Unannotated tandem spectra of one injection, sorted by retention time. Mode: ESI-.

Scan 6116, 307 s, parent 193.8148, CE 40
strong (>30%): 160.841
medium (5-30%): 61.987 158.846
weak (<5%): 160.819 164.963 193.816

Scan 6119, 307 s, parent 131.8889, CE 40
strong (>30%): 131.889
medium (5-30%): 115.919

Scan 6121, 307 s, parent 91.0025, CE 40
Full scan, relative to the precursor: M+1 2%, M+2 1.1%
strong (>30%): 53.675 56.715

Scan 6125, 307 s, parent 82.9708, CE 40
strong (>30%): 51.937 60.002 63.052 73.006

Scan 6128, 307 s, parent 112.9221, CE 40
strong (>30%): 112.922
medium (5-30%): 102.987

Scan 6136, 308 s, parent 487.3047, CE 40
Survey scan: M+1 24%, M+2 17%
strong (>30%): 487.304
medium (5-30%): 60.222 92.018 172.448 217.305 235.338 285.186 340.427

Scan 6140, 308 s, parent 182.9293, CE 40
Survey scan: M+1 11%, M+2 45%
strong (>30%): 61.987 182.929

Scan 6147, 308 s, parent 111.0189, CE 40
strong (>30%): 110.925 111.019
medium (5-30%): 110.898

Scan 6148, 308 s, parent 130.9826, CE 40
strong (>30%): 85.064 102.987
medium (5-30%): 115.920

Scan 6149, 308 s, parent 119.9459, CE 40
strong (>30%): 61.987 92.959
medium (5-30%): 76.965 119.946

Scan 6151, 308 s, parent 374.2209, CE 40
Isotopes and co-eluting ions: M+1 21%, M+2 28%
strong (>30%): 51.234 51.741 75.654 80.148 99.818 279.657 303.079 374.221

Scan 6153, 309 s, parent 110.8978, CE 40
strong (>30%): 76.899 110.898

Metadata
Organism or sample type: Homo sapiens
Mass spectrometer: Thermo Q Exactive HF-X Orbitrap
Study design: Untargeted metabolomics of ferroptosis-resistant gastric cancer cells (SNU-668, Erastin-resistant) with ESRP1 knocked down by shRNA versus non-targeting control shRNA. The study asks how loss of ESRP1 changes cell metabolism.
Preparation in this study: Cells quenched in liquid nitrogen, ground and extracted with methanol:water 4:1 with internal standards, ultrasonicated, centrifuged; reversed-phase UPLC (HSS T3) with Q Exactive HF-X, positive and negative ion modes.
Genotype: non-targeting control shRNA
Material: gastric cancer cells
Strain: SNU-668 Erastin-resistant
Method: negative ion mode
Dataset: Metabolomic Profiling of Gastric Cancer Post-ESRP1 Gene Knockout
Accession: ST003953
